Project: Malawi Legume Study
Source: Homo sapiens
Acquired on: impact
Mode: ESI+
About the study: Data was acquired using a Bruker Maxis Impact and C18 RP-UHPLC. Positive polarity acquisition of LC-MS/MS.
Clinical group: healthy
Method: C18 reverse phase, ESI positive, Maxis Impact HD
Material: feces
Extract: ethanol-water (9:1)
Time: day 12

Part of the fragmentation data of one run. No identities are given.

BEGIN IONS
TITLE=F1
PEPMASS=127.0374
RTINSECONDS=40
78.0123 10
84.0448 5
84.9618 61
102.9694 8
127.0395 100
END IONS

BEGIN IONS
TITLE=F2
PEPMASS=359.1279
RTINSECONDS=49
83.0873 100
84.0913 9
116.0680 4
130.0459 5
155.0282 4
169.0204 4
174.9844 4
180.0691 22
187.0367 5
195.0202 4
195.0378 4
198.0807 12
209.0828 6
215.9909 4
230.1579 4
231.9873 4
237.0492 4
249.0862 4
267.9523 4
274.0062 5
275.1461 6
297.9850 6
313.0758 4
320.0049 5
326.1358 4
329.9445 4
353.0229 5
357.0894 4
END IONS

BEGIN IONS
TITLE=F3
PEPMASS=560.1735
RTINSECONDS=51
83.0888 15
122.0932 40
188.9859 6
198.0994 7
199.0906 7
202.0492 100
203.0528 9
204.0450 29
209.0573 8
220.0595 48
223.0757 6
245.0766 8
250.9323 7
258.1390 6
270.8694 7
272.0407 8
287.0240 6
331.9764 7
333.9188 7
339.2172 7
351.0292 17
381.1047 45
398.1221 12
408.1681 7
410.9622 7
468.1365 7
486.3076 8
492.2604 7
END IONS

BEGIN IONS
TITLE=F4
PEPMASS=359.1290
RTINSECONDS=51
83.0870 100
84.0905 7
173.9824 5
180.0666 14
198.0756 10
END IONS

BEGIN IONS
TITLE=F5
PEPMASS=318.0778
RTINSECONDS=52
83.0850 9
127.9802 9
135.9378 29
149.0595 18
153.9499 12
154.0329 10
171.9573 11
172.0441 21
173.9835 11
188.0172 14
188.0340 17
189.9655 11
196.0540 12
213.0676 11
236.0276 18
236.0466 13
240.0515 10
251.9935 10
254.0382 32
267.9355 9
272.0501 71
277.0515 15
290.0581 60
293.0176 23
295.0576 100
296.0645 13
311.0381 26
313.0737 42
END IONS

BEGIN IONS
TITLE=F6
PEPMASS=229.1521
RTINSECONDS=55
86.0980 100
95.0872 6
110.0818 6
116.0710 95
117.0743 9
121.0632 9
129.1005 5
132.1042 11
135.9390 6
138.9673 5
152.1411 6
153.9545 7
159.9696 6
163.9403 5
180.9683 7
185.1675 6
186.9534 5
192.9347 5
193.1238 9
193.1457 8
197.1179 6
200.1451 5
223.9437 7
223.9974 9
229.1525 56
END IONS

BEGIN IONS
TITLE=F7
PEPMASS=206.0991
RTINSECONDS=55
84.9601 3
117.0608 4
119.0715 3
144.0788 5
146.0385 4
146.0586 65
159.0926 11
170.0600 6
187.8166 4
188.0688 100
189.0723 14
END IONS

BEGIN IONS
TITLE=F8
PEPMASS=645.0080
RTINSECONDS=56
234.1302 33
286.9625 41
292.0899 39
321.0888 46
324.3770 43
335.9339 33
356.0439 44
384.7931 43
400.1276 100
408.0133 33
414.1530 35
439.9979 33
441.1745 37
442.1547 57
456.1862 35
494.5504 57
515.0577 39
519.5379 44
524.6008 46
546.8469 46
556.7496 43
558.4581 37
570.6631 33
583.8864 37
591.5198 52
595.2199 46
604.4302 33
641.5092 37
END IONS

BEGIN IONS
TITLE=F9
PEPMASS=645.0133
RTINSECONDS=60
223.0668 27
237.0242 30
243.9222 27
337.2057 21
339.2167 25
349.9940 18
368.9375 25
396.7274 19
400.9539 33
415.4231 36
417.9768 21
418.1367 29
423.1712 17
433.7414 18
436.9954 25
481.4611 32
487.9461 21
488.8619 22
499.9389 22
555.2476 17
557.4202 31
571.7132 17
575.0337 17
580.7286 24
585.7097 34
602.0206 23
607.1576 36
645.0198 100
END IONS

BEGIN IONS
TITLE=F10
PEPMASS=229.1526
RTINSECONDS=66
86.0023 4
86.0981 72
105.0369 5
112.0532 5
114.9670 4
116.0709 100
118.0720 5
129.9533 3
134.9253 4
136.9507 5
139.0213 5
154.0775 4
154.9619 3
164.9844 3
169.0197 5
171.0627 3
181.0397 3
181.9496 6
184.1188 5
201.0102 5
204.9807 4
204.9978 5
224.0298 4
229.1537 85
END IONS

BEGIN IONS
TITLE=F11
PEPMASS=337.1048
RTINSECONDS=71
129.1022 100
130.0402 49
163.0186 71
181.0721 69
183.9810 46
189.0309 63
196.9350 74
208.1070 77
211.0340 63
216.0637 89
219.0203 74
226.0421 74
232.9586 91
235.1104 54
239.8673 66
242.0381 63
255.9854 66
277.2021 77
303.0706 60
307.1451 86
310.9158 46
317.1520 66
321.1636 80
324.9069 51
328.9727 83
332.2142 74
335.2133 51
END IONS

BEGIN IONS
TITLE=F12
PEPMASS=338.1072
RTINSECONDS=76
121.0975 42
141.0233 34
191.0123 30
192.9460 24
206.0983 52
230.0070 34
240.0196 27
250.9074 25
252.9556 52
279.8741 42
287.2947 31
290.1198 39
294.7514 40
294.9188 30
314.9515 28
320.9527 25
327.0872 46
332.1996 30
336.1559 27
338.1085 100
END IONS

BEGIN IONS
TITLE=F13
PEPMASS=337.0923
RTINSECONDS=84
84.9633 38
132.0624 38
173.1292 57
191.1392 29
203.1267 66
209.0373 31
216.9925 31
224.9811 38
236.9972 50
241.9256 36
248.9495 100
268.9567 50
274.9667 48
275.0065 47
276.9765 36
279.2614 57
291.9069 43
292.9537 38
310.9197 67
329.1090 47
334.8655 43
335.2274 36
END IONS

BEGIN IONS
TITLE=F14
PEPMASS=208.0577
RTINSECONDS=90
84.9561 6
86.0949 6
99.9872 11
125.9864 12
126.9843 10
134.0641 11
136.0615 5
138.9632 7
143.9983 15
144.0392 6
148.0387 8
162.0567 100
184.1223 9
184.9802 16
190.0471 22
191.0527 6
195.1130 6
196.0396 10
203.0526 7
205.1138 6
END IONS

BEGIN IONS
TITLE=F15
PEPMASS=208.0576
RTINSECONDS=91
86.0973 5
116.0488 5
134.0665 4
143.9965 8
162.0060 3
162.0545 100
162.9979 7
163.1479 4
175.1177 8
184.9609 4
190.0489 27
193.0894 7
202.0033 5
208.0589 22
END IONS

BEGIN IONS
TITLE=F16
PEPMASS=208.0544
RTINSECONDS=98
105.0352 4
134.0580 4
144.0437 9
148.0353 4
162.0547 100
163.0568 7
177.0555 3
186.9621 5
190.0269 6
190.0478 10
END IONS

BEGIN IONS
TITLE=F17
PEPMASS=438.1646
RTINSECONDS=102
121.0510 8
123.0129 12
130.0465 8
134.0628 10
140.0751 10
150.0561 11
152.0426 8
164.0717 8
170.0808 11
178.0483 26
180.9155 8
181.0444 12
194.0812 11
196.0561 18
198.0690 8
238.0717 29
268.9109 8
301.9889 14
302.9689 8
312.9074 8
318.0813 16
373.2715 8
376.1241 29
388.8496 11
400.0309 9
400.1223 100
404.4167 9
418.1362 29
END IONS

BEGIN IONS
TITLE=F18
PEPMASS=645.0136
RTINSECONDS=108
240.0854 21
243.0991 20
245.9339 28
269.0044 34
284.9307 22
285.1382 39
319.1998 18
322.7125 26
322.9538 24
327.9966 30
357.2323 26
364.0730 20
393.0266 30
415.9509 29
436.0709 30
438.9290 30
441.3833 44
466.8756 18
467.1926 24
484.1747 27
523.0125 25
530.1324 28
544.9764 29
545.6513 24
553.6768 27
582.1146 22
643.1691 20
645.0107 100
END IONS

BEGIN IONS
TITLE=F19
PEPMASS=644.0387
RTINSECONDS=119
140.0789 57
187.0000 55
310.8661 70
319.1994 43
349.7780 57
372.8613 52
387.4325 45
398.8503 66
399.1103 50
409.4299 77
429.3029 48
451.4221 55
461.9687 43
478.8962 41
513.3696 48
514.4318 66
539.0176 50
542.0042 70
544.5588 61
579.9562 55
580.9209 57
582.0129 68
583.8624 57
587.0720 57
602.9031 48
605.4985 48
641.0055 100
641.9708 43
END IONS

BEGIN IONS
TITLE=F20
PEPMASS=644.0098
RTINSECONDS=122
185.0473 5
262.9538 6
323.9664 6
336.1843 6
337.1056 6
372.8943 5
386.8373 5
407.2182 6
413.2693 5
415.8787 6
422.1141 5
461.9862 6
472.3924 6
473.5265 6
479.2327 5
496.4037 6
498.5681 7
520.4478 13
534.3076 6
566.3716 8
582.0530 5
582.1171 8
601.9720 6
612.2149 6
621.1063 6
622.2570 6
624.2393 8
644.0114 100
END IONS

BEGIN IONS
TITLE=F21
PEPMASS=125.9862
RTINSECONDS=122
84.9603 100
97.9913 5
102.9694 14
110.0306 7
END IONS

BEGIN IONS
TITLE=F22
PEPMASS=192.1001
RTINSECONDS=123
87.0459 6
123.9638 4
128.0259 6
129.1015 6
135.0441 14
149.9481 5
150.0929 5
163.9656 7
167.9786 4
168.9448 6
169.9566 4
170.0679 7
171.0501 8
192.0996 100
END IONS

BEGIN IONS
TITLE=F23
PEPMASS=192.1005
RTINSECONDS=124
99.0438 4
103.0424 6
112.0467 5
117.0581 7
131.0724 4
134.0597 11
140.0341 7
146.9948 4
149.9720 6
164.0233 5
177.1201 8
186.0424 4
188.9660 5
188.9993 5
192.0995 100
END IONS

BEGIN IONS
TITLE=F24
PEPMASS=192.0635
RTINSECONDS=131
107.9333 6
117.0575 8
125.9611 5
128.0480 7
130.1461 6
145.9755 5
146.0601 100
147.0807 5
150.0896 5
150.9302 6
151.0237 5
160.0090 12
167.9771 11
168.9754 5
169.7980 6
171.9824 9
174.0539 39
175.0584 5
190.0499 7
192.0656 19
END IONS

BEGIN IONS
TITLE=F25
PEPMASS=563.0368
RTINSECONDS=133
100.0681 5
272.0347 5
293.0110 100
293.9816 7
294.0107 11
295.0087 9
295.0303 8
295.1925 5
307.0323 6
311.0209 18
327.0014 11
327.1447 5
329.9502 5
334.8994 7
362.9577 6
363.0061 11
368.3768 5
379.4282 5
382.8466 7
408.9345 5
417.0113 5
420.2900 8
425.6901 5
439.6526 5
469.3376 6
479.1913 5
505.1405 5
509.4559 6
END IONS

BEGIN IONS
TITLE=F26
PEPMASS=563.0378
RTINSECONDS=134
156.0062 3
177.0586 4
234.0910 3
251.1222 4
264.1049 3
271.0309 14
273.0368 4
293.0120 100
294.0122 5
295.0130 11
299.0008 3
313.0194 3
314.0256 3
344.9930 6
382.4417 4
394.0062 3
423.3231 4
441.1699 3
502.9355 3
507.7151 3
END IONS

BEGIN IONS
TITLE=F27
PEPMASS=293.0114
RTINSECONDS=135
86.0977 4
99.9945 7
129.1009 6
132.1091 4
134.0264 3
155.9505 3
190.0379 3
191.0065 3
191.0670 3
194.9992 3
204.9269 4
211.9353 4
212.0720 4
239.0856 2
242.1107 5
249.1224 3
251.1100 4
251.1520 2
251.9094 5
253.9852 4
261.9537 4
266.9119 3
267.9657 4
268.7876 4
277.2108 3
291.1589 4
291.2325 4
293.0100 100
END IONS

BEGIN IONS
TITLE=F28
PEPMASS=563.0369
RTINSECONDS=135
246.9258 4
271.0345 8
273.0206 5
285.0518 4
290.0078 8
293.0112 100
294.0153 16
295.0095 12
311.0261 8
312.2677 3
323.0867 4
326.9879 3
344.9953 6
349.9811 4
377.9581 7
386.4400 4
395.9469 3
399.3398 4
415.9522 4
424.7215 3
442.9926 3
454.3930 4
475.0009 4
486.1943 3
498.3906 4
501.6820 4
516.9846 5
544.2538 4
END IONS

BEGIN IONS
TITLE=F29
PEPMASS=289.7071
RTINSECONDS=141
84.0838 14
86.0617 14
86.0987 41
97.0924 19
98.0999 14
109.1010 16
111.0743 15
116.1063 25
120.0836 17
129.1065 36
133.1038 15
137.1345 14
144.0951 19
150.0918 20
155.1101 19
158.1155 52
200.1130 15
218.0639 14
222.1552 19
231.1671 15
239.9527 19
245.1073 17
253.0176 17
255.0176 17
260.9817 16
270.2031 16
280.1735 15
289.7079 100
END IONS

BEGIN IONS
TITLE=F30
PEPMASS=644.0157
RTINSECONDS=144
113.0881 9
268.9224 9
271.8618 10
278.9763 8
292.0144 8
313.0927 8
340.2163 7
373.9016 7
431.1767 8
438.3358 9
451.8303 9
493.1332 7
505.9568 10
508.9247 9
510.4400 8
517.4697 8
543.9009 9
554.4451 10
556.5384 8
557.3403 10
565.4775 8
576.5748 9
576.8934 8
598.4203 7
602.2810 9
605.7263 9
641.0047 15
644.0137 100
END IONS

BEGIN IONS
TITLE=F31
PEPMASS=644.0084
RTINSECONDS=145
173.0974 7
254.8067 6
294.9814 8
299.9751 7
332.7950 7
403.4202 8
425.8250 8
467.4856 8
473.5181 7
479.5339 10
479.9117 7
498.3241 8
523.9392 9
533.0897 10
539.5987 10
543.8719 7
558.6840 9
560.1138 10
572.0978 10
587.5038 11
596.9403 7
610.4283 8
622.0144 7
623.6243 12
640.1642 8
641.0206 7
641.2703 12
644.0066 100
END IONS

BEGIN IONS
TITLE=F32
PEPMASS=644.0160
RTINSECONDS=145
86.0956 4
259.0609 5
308.9192 5
338.9502 4
366.9744 4
382.0070 5
403.0776 4
445.9885 5
458.4543 4
470.9959 4
483.5512 4
493.3645 4
495.0304 5
502.3932 6
502.5245 4
529.1044 4
542.1330 4
543.2230 5
543.9916 7
550.6866 4
554.3342 4
576.7176 5
581.9930 4
583.9285 4
623.9991 4
625.2719 4
640.9936 11
644.0101 100
END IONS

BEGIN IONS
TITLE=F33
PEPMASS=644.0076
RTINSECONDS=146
165.0919 12
211.1476 10
235.0845 9
271.0994 8
276.9662 13
277.0063 8
280.1552 8
281.0559 9
344.0345 9
382.0234 8
417.1075 8
418.1268 9
423.0555 8
424.9326 9
430.9026 9
440.9767 8
455.0363 8
493.9017 8
494.0324 9
501.9897 11
510.4693 9
539.5259 8
545.5875 13
555.0623 9
578.4147 9
624.1207 8
640.9954 13
644.0099 100
END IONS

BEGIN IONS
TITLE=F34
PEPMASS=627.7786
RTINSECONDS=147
129.1029 24
136.0547 13
136.0728 33
151.0574 12
159.0765 13
284.8094 17
317.0143 11
332.8917 11
342.9226 9
391.9398 10
393.9774 13
441.6684 10
442.3000 22
464.1081 10
467.3349 11
481.2612 15
502.4594 9
504.7658 9
506.4192 11
512.7325 13
513.4100 9
529.9893 10
542.0021 10
546.1588 10
561.1686 9
563.4791 10
624.0319 24
627.7867 100
END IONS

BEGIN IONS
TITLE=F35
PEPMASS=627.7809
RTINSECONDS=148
129.1017 15
136.0727 18
165.0634 8
170.0291 10
244.0957 9
258.9405 9
296.0529 9
307.9438 9
326.1190 9
326.9337 9
353.1205 10
402.0228 8
407.3441 9
427.2490 8
437.0527 10
453.4812 8
490.4415 9
504.9339 13
523.5287 8
526.5294 9
531.7448 8
549.6122 10
555.1734 11
561.5679 8
576.0221 10
624.0284 18
625.0383 10
627.7838 100
END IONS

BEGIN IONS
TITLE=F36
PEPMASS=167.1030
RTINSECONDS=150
84.9621 100
102.9713 15
105.0219 6
120.9775 6
124.0886 6
125.9850 13
140.9721 7
143.0571 6
143.9966 11
150.0320 10
162.0088 20
167.1021 48
END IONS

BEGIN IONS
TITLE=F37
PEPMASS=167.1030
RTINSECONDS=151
81.0680 10
84.9608 100
102.9713 23
120.9867 19
125.9857 26
126.9539 5
135.0473 11
143.9960 69
145.9928 10
151.0086 11
162.0070 9
167.1021 40
END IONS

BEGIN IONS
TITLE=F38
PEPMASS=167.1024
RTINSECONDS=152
84.9623 100
102.9701 18
120.0798 5
120.9821 6
123.0508 9
125.9667 7
125.9871 33
142.9779 6
143.9951 36
151.0051 6
152.0506 7
161.9748 8
161.9991 11
167.1001 19
END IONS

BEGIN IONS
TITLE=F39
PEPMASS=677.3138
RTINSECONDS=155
102.0507 15
136.0758 33
174.9525 14
248.1159 16
299.8556 12
325.9680 14
348.0326 15
371.0388 12
373.1229 12
374.0495 12
399.4733 12
411.5034 15
453.6967 16
484.8450 17
492.6745 12
493.0067 12
493.4838 14
494.9332 17
514.7168 16
515.6656 15
544.4899 15
551.0449 14
604.7794 20
628.2846 14
633.3019 18
656.5892 18
675.7935 13
677.3096 100
END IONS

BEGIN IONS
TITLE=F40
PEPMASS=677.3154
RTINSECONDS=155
83.0257 7
129.0998 7
136.0748 44
235.1433 19
243.0722 7
260.0401 7
339.1402 7
346.0403 9
365.1172 7
431.9935 8
455.8626 7
456.5207 10
486.0392 8
490.8849 9
502.0571 7
502.2663 10
513.2163 8
522.2678 10
527.2307 7
541.8669 9
548.3237 9
564.4933 9
565.0740 7
574.9226 7
611.7560 7
627.7830 12
663.7993 8
677.3187 100
END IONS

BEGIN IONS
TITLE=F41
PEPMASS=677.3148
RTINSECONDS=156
84.0852 4
87.0702 4
129.1001 5
136.0744 11
160.0784 5
168.0715 4
174.0692 4
235.1400 5
241.1088 4
266.0167 3
343.2050 4
369.0567 4
390.0165 3
404.1633 4
443.3811 4
450.0920 4
505.7744 3
512.7112 3
522.7762 4
552.9373 3
595.1014 3
601.2261 4
605.7719 3
608.9042 3
628.2958 6
651.9692 4
670.9141 5
677.3132 100
END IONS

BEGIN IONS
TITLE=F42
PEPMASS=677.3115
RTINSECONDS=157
129.1030 6
136.0735 13
183.1228 4
191.0476 4
202.1489 5
235.1465 8
236.1443 6
346.1752 4
347.2047 5
380.1681 4
416.4836 4
512.9875 4
515.9067 4
517.2170 3
517.8527 3
533.9763 4
562.8081 4
564.6887 5
570.6697 5
588.9678 4
595.0848 4
600.3253 4
610.7913 5
615.9630 5
636.8600 4
657.2191 4
669.1246 3
677.3158 100
END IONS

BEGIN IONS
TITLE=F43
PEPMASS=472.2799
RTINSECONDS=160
86.0962 9
117.9982 11
137.0565 20
140.0724 10
173.0984 12
205.1269 10
206.0433 9
209.1000 11
219.0717 9
227.0407 10
236.1274 21
240.8812 9
242.0339 9
285.9512 11
307.1936 11
313.1258 11
316.1182 10
321.0411 10
323.0161 11
335.1644 9
345.0957 10
354.1447 10
376.8431 10
379.9361 9
382.0152 9
393.9524 9
394.9868 12
472.2754 100
END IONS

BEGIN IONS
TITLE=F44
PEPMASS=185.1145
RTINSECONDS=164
100.9565 5
114.9409 6
133.9663 4
137.9706 6
143.9859 9
145.9834 7
146.9551 7
160.9743 16
163.0028 14
163.1147 6
163.9356 5
169.0761 6
173.0312 5
177.0515 9
178.1633 4
180.0130 16
180.9010 7
181.0045 7
181.1309 9
185.1142 100
END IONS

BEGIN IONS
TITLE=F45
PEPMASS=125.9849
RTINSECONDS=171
81.0300 7
84.0476 5
84.9609 100
101.0720 6
102.9717 24
108.0441 6
120.9757 6
END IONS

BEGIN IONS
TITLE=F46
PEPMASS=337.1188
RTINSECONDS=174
86.0960 40
116.0714 42
164.0705 35
166.0573 37
166.8705 65
182.0709 58
197.9867 47
248.9550 39
251.1076 65
252.9724 44
257.2461 51
259.0797 100
261.1607 40
274.0267 39
278.9893 28
281.0384 37
290.9188 51
292.9203 67
299.9265 39
315.1845 53
316.0080 44
326.2135 32
330.8876 32
331.1851 58
331.2154 63
END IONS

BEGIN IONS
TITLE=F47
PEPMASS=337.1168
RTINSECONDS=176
84.0414 40
122.0264 27
141.9867 27
144.0548 44
164.0694 39
172.9413 40
179.0217 27
182.0762 100
196.8990 39
197.1537 29
198.9226 40
206.9677 31
216.0981 76
225.0319 53
229.0469 37
230.0726 34
249.8975 39
250.1344 29
254.1523 29
258.1087 29
258.9380 35
259.9161 47
273.1507 60
276.9516 31
305.1512 40
312.9795 34
324.8033 34
330.9438 29
END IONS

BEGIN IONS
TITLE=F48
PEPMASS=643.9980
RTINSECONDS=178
75.0578 58
164.9148 58
207.9916 67
217.0727 65
221.9495 56
229.1195 58
272.0630 72
286.9476 58
309.0471 53
332.3764 65
333.9061 63
335.0623 65
349.0490 63
356.1807 56
433.0494 56
442.5280 63
476.9512 84
478.2847 56
482.2549 70
485.9585 74
499.2096 100
501.5267 81
532.1602 65
580.8425 58
582.0328 56
623.0156 56
640.9932 56
642.2617 70
END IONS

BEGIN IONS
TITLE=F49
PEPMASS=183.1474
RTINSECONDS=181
81.0705 3
85.0687 4
97.9719 4
113.9628 6
131.9738 3
133.0959 9
133.9778 6
141.9540 7
142.9591 7
156.1376 100
157.0998 5
157.1200 5
157.1438 11
159.9714 17
161.0217 7
175.0756 6
176.0335 4
177.9745 6
179.0245 3
183.1478 43
END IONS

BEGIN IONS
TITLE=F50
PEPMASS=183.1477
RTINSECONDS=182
85.0674 10
112.0288 3
113.9626 3
116.9893 4
134.0495 4
141.9592 6
143.0889 3
155.0793 6
155.9728 3
156.0808 4
156.1388 100
157.1161 4
157.1394 11
159.9669 15
160.1913 3
176.9330 5
180.0371 5
183.1468 84
END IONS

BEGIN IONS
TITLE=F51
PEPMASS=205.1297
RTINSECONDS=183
84.9612 5
97.0270 1
98.9739 1
105.0315 3
126.0590 2
146.0560 3
154.0464 2
159.0130 3
162.0841 2
163.0021 2
169.0501 1
178.1210 24
181.0191 2
191.9756 2
193.0408 2
194.9548 2
195.0247 2
196.1267 3
205.1293 100
END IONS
